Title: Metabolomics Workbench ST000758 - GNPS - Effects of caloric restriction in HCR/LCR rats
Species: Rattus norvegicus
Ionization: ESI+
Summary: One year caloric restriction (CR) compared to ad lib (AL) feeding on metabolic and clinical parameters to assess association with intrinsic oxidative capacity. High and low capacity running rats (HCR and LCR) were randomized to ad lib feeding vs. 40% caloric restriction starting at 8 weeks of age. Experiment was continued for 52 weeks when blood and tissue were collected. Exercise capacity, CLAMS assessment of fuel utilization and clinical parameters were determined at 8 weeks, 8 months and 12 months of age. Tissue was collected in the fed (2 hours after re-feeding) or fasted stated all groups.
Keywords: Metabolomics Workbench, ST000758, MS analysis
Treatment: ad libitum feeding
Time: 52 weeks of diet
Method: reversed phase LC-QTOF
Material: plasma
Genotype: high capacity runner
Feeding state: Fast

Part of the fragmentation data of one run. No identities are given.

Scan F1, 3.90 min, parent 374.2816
374.284 100
357.309 4
117.068 4
115.082 4
97.104 2
145.104 1

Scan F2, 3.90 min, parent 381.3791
381.381 100
172.944 60
260.957 29
278.960 29
214.948 28
363.318 19
261.048 16
234.987 15
276.955 12
195.117 10
107.093 10
190.955 7
321.308 7

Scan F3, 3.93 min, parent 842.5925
842.582 100
824.577 79
806.567 45
184.073 19
674.440 1
807.557 1

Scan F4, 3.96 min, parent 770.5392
770.533 100
752.520 47
184.073 16
369.367 3
413.277 2
380.208 2
380.334 2
710.337 2
369.343 2
367.332 2
710.404 2
753.581 1
708.377 1
414.267 1
641.071 1
506.353 1
493.382 1
435.360 1
391.299 1
380.283 1
125.000 1
753.411 1

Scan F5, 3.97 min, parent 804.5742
413.266 100
414.271 97
184.073 27
786.564 20
621.509 14
745.505 9
414.340 9
391.284 4
367.348 3
369.356 3
744.450 3
704.465 2
633.451 2

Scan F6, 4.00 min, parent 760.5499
742.539 100
760.552 61
184.073 24
631.328 1

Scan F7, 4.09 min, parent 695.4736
695.478 100
219.175 30
678.459 8
580.532 5
489.181 5
622.395 4
678.430 3
413.259 3
460.289 2
433.117 2
59.063 2
635.348 1
635.480 1
622.377 1
397.301 1
573.116 1
678.499 1
242.109 1
599.354 1
358.299 1
635.199 1
490.219 1

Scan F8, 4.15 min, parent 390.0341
311.296 100
373.334 46
355.285 27
373.309 12
310.294 11
223.065 9
313.885 7
129.054 7
355.309 4
81.070 4
184.073 3

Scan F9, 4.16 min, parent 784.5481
766.536 100
784.541 43
184.073 27
393.301 11
394.304 7
413.266 6
414.268 5
383.329 5
367.340 3
749.531 3
394.374 3
731.510 2
195.124 2
415.302 2
372.070 2
397.322 1
722.677 1

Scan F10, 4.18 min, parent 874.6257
856.570 100
411.269 93
184.073 56
484.354 40
467.332 21
838.571 16
814.564 13
355.195 10
688.464 9
747.488 9
601.517 8
856.510 7
678.435 7
411.299 7
824.573 5
355.222 5
185.075 4
838.519 4
812.531 4
691.519 4
671.443 4
674.447 3

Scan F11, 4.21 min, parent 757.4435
739.538 100
697.395 60
367.214 58
184.074 34
413.269 31
59.063 30
415.272 20
414.274 17
369.355 14
661.413 13
635.284 13
269.035 11
219.180 9
740.305 8
754.973 6
715.389 6
695.344 6
670.496 6
575.035 5
740.556 5
415.207 5
722.581 5

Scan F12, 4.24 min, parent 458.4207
88.113 100
398.293 54
458.423 43
329.173 25
385.239 23
441.308 17
441.377 15
285.167 14
397.295 13
173.040 11
286.180 11
399.323 9
416.313 9
423.355 8
174.046 6
273.118 6
273.111 3
441.281 3
188.070 3
315.190 3
165.095 2
217.050 2

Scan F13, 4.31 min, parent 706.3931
88.113 100
644.400 24
369.351 19
671.478 13
588.388 11
646.388 11
391.278 9
338.161 9
316.165 8
689.492 8
184.074 8
315.158 7
653.468 7
671.503 7
413.268 5
704.118 4
391.298 4
689.457 4
369.373 3
688.493 3
149.023 3

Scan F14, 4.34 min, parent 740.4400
740.441 100
350.341 54
88.113 15
653.343 13
653.324 7
414.280 6
636.371 5
184.075 4
678.295 4
349.331 4
680.367 3
348.337 3
220.941 3
413.294 3
687.502 2
680.338 2
680.397 2
678.282 2
391.280 2
723.504 2
723.425 1
467.267 1

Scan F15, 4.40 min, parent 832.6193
756.553 100
774.565 55
184.073 20
814.554 12
782.574 3
800.586 2
797.545 1
772.039 1
649.541 1
773.516 1
815.534 1

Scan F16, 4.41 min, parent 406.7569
317.179 100
335.191 34
397.755 18
295.195 9
353.199 6
389.338 4
163.016 3
389.306 2
313.208 2
86.097 2
149.021 2
124.999 2
273.120 2
240.899 2
313.234 2
334.151 2
315.169 2
222.876 1
334.178 1
162.941 1
59.059 1

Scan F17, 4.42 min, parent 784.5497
766.544 100
184.074 28
369.352 15
383.330 7
367.339 6
749.540 6
767.549 5
731.534 3
764.071 3
363.176 3
756.557 2
413.267 2
724.423 2
748.518 2
774.549 1
772.542 1
385.337 1
186.080 1
609.434 1
384.349 1
724.561 1
713.510 1

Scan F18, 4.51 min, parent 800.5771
782.566 100
800.577 45
184.073 20
185.076 1

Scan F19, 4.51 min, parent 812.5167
812.523 100
794.561 23
475.293 10
753.439 7
184.073 7
753.469 7
795.579 5
419.233 5
794.589 5
363.176 4
534.279 3
782.565 3
777.514 3
774.665 3
629.453 3
419.252 3
405.297 3
759.600 2
521.352 2
475.264 2
752.304 2
612.383 2

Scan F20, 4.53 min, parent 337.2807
320.157 100
59.062 11

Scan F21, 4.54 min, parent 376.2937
376.294 100
256.967 12
374.278 12
341.302 7
359.313 6
295.227 2
277.211 2
341.284 2
131.101 1
152.043 1

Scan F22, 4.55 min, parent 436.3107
436.311 100
376.288 56
394.297 22
374.275 7
419.308 3
391.283 3
149.025 3
98.976 2
276.163 2
167.039 1
372.261 1
392.285 1
264.177 1

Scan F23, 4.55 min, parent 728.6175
391.284 100
149.023 32
167.034 12
279.159 11
261.147 4
113.134 3
728.618 2
71.087 1

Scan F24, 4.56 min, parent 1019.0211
344.351 100
681.686 83
1019.023 18
343.348 5
680.688 2
343.257 1

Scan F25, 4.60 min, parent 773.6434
436.310 100
184.073 68
773.639 57
436.402 12
435.403 9
185.076 9
376.290 8
419.312 5
394.303 4
454.317 4
755.536 4

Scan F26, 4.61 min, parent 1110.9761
773.646 100
436.311 69
1110.978 59
773.557 14
639.168 11
772.547 8
436.409 6
435.397 6
454.323 5
773.720 5
772.725 5
720.423 4
773.753 4
621.309 4
473.340 4
473.315 3
1093.605 3
772.572 3
880.520 2
376.296 2
638.165 2
394.302 2

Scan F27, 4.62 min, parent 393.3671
149.023 100
150.027 97
151.029 66
167.034 23
168.038 17
169.041 12
109.099 12
281.168 9
280.165 8
71.088 5
121.030 4
114.141 4
57.072 3
281.190 2
279.160 2
72.090 2
122.032 2
151.062 2
262.156 2
113.138 2
57.077 1
67.056 1

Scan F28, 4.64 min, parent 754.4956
417.158 100
754.495 38
338.343 11
361.096 2
303.305 2
417.364 1
229.000 1
369.352 1
621.313 1
321.323 1

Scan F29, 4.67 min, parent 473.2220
417.159 100
473.221 40
147.020 12
361.097 11
361.194 7
305.034 5
165.031 5
417.257 4
229.003 4
147.117 4
210.991 3
305.130 3
335.178 2
159.020 2
249.068 1
223.052 1
117.010 1
387.150 1
225.069 1

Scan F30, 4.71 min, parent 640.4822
623.316 100
511.192 28
567.255 27
510.189 16
566.252 7
455.129 7
454.126 5
622.314 4
336.181 4
337.184 3
280.118 3
223.052 3
279.114 3
509.186 3
224.055 3
335.178 2
272.209 2
281.120 2
271.206 2
273.211 2
453.123 2
621.319 1

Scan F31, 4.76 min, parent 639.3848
622.311 100
566.249 44
510.187 32
509.184 22
565.247 14
454.126 14
336.181 13
335.177 11
453.122 11
279.114 9
621.310 9
272.209 8
280.118 8
623.946 8
624.140 8
223.052 7
271.205 7
623.362 6
623.733 5
224.055 5
624.328 5
620.322 4

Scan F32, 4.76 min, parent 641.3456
624.319 100
568.256 16
512.193 16
641.345 16
511.191 11
567.252 6
623.315 5
510.187 4
456.129 3
455.127 3
336.181 2
337.183 2
280.118 2
622.311 2
281.121 2
454.124 2
223.052 1
224.056 1
272.208 1
338.184 1
279.114 1
566.251 1

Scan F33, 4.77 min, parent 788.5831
770.568 100
788.581 58
184.073 25
621.310 3

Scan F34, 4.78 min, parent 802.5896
784.585 100
802.591 32
184.073 16
369.350 12
785.563 2
417.211 2

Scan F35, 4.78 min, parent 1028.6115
621.311 100
638.335 34
565.246 11
1028.614 10
509.186 5
391.284 2
335.175 1

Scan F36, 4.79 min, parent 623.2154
511.192 100
567.254 86
510.188 59
455.129 23
566.250 22
454.127 18
223.051 13
280.118 13
336.181 12
224.056 12
337.183 11
279.115 10
509.187 9
272.209 9
335.178 7
281.122 7
271.205 6
273.213 6
434.156 6
435.162 6
453.122 5
225.057 5

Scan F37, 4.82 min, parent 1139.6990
622.314 100
621.310 97
639.339 57
638.337 52
565.247 6
566.252 5
509.185 3
1122.703 3
510.189 2
990.654 1
335.176 1

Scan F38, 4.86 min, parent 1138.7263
621.310 100
638.336 54
1138.723 20
565.246 6
509.186 4
453.122 1
1121.693 1

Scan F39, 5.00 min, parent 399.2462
299.162 100
382.379 62
199.070 60
338.982 59
173.096 40
354.370 34
381.318 31
363.294 31
287.103 27
175.119 21
299.178 21
101.095 20
256.960 19
243.095 19
354.385 15
354.410 15
273.211 13
97.099 12
256.973 10
88.114 8
98.988 4

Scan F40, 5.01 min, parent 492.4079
102.129 100
475.301 44
492.401 40
419.233 40
363.173 37
251.048 18
307.116 8
307.103 7
100.113 3
325.222 2
74.098 2
60.082 1

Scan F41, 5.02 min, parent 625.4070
383.325 100
105.070 86
181.061 60
565.448 46
384.341 44
119.096 21
119.050 14
383.353 12
287.264 11

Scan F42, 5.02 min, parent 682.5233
682.527 100
493.389 38
622.317 33
609.267 29
383.250 25
566.252 13
621.315 11
553.216 9
409.262 6
383.231 6
562.355 6
665.339 5
665.356 5
665.508 5
622.341 2
155.108 2
336.185 2
313.146 2
665.317 2
509.181 1
507.402 1

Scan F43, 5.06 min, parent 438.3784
438.374 100
239.148 87
421.347 50
133.087 23
421.367 16
89.061 12
421.250 10
415.304 8
397.314 8
285.167 8
125.096 7
149.025 7
177.112 6
397.283 5
420.406 5
59.065 5
421.315 4
182.097 4
173.046 4
88.112 4
385.248 3
275.206 3

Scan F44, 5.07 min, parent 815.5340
219.174 100
798.506 46
797.580 43
580.337 22
413.265 22
797.609 20
184.074 17
686.382 10
658.381 9
362.173 8
163.112 5
185.077 3
203.142 3
630.326 3
574.256 3
496.281 3
755.449 3
353.366 2
602.315 2
564.341 2
552.338 2
686.355 2

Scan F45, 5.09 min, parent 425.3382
425.339 100
369.243 17
313.180 9
240.154 8
239.150 7
172.978 6
257.127 3
149.095 3
408.387 3
57.074 2
191.003 2
133.092 2
59.068 1
102.129 1
69.073 1
260.963 1

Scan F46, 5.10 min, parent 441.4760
88.112 100
364.185 23
315.154 21
341.184 18
317.174 17
424.427 15
214.952 14
364.208 5
86.100 4
59.062 2

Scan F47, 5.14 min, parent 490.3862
490.383 100
100.112 45
473.283 7
473.138 7
449.382 7
391.289 6
83.093 5
473.263 5
179.075 4
57.073 1

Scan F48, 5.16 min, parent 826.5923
808.586 100
826.592 83
184.074 19
767.509 6
643.517 3

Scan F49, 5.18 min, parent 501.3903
501.387 100
483.381 21
111.087 9
440.965 4
59.066 3

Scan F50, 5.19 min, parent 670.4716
670.480 100
653.451 96
519.367 45
369.352 34
385.295 25
501.351 21
617.500 16
119.087 15
653.361 12
239.236 11
635.467 8
279.094 5
635.487 5
367.291 4
652.463 3
535.404 3
249.115 3
135.110 3
227.127 3
370.367 3
635.529 2
161.133 2

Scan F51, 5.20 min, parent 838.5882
820.587 100
184.074 24
782.413 8
835.797 8
778.468 7
779.467 6
779.432 6
655.520 5
803.531 4
507.368 3
185.078 3
782.459 2
655.461 2
779.505 2
824.574 2
809.584 2
785.537 2
785.585 2
655.562 2

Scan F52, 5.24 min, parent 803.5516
785.588 100
184.073 18
185.076 3
413.268 2
784.585 1

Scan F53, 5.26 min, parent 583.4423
583.436 100
384.333 36
369.353 31
383.331 18
566.433 13
523.374 10
283.263 9
398.352 8
265.253 5
215.102 4
566.445 3
247.238 3
370.265 3
548.511 3
479.200 3
466.449 3
382.351 3
181.082 3
147.116 2
542.356 2
523.240 2
219.183 2

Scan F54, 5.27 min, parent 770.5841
770.574 100
369.351 81
735.554 68
367.335 46
753.568 41
717.544 40
383.334 12
367.214 12
349.203 12
370.352 7
752.579 7
699.532 6
384.342 5
219.173 4
385.346 3
313.196 3
366.206 3
435.322 3
331.198 3
351.223 3
617.472 2
591.482 2

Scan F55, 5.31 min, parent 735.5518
735.550 100
369.351 54
383.333 14
367.212 14
717.552 10
349.204 8
161.129 6
149.136 5
700.482 4
610.238 4
203.179 3
233.217 3
391.277 3
381.316 3
370.356 3
147.118 2
205.194 2
344.244 2
213.145 1
640.301 1
540.518 1
513.316 1

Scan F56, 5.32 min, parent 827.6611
809.590 100
184.074 17
185.076 2
808.580 1

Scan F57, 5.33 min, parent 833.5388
788.513 100
219.174 89
564.338 38
552.347 35
179.106 26
235.169 22
217.159 20
774.546 20
798.496 19
782.507 19
362.175 18
704.388 15
592.260 13
184.072 12
799.513 12
346.181 12
650.552 11
569.340 11
163.108 11
815.577 11
816.515 10
770.498 10

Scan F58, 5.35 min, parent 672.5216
637.478 100
655.451 53
337.275 46
265.198 15
283.204 13
119.084 13
120.090 11
655.490 9
619.454 8
637.506 8
357.249 7
369.344 7
369.363 6
619.480 6
213.164 4
201.155 4
357.227 4
282.142 3
263.186 2
655.413 2
637.894 2
520.361 2

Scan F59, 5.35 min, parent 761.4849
219.174 100
761.484 64
688.398 44
632.332 28
744.467 21
520.199 9
163.110 5
179.107 5
526.272 4
576.265 4
744.413 4
203.142 4
470.228 3
576.287 3
631.318 2
184.072 2
519.194 2
341.204 2
369.351 2
632.380 2
743.527 1
726.552 1

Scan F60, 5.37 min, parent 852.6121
834.596 100
852.605 90
184.073 18
821.492 3
764.424 3
575.501 2
185.076 1
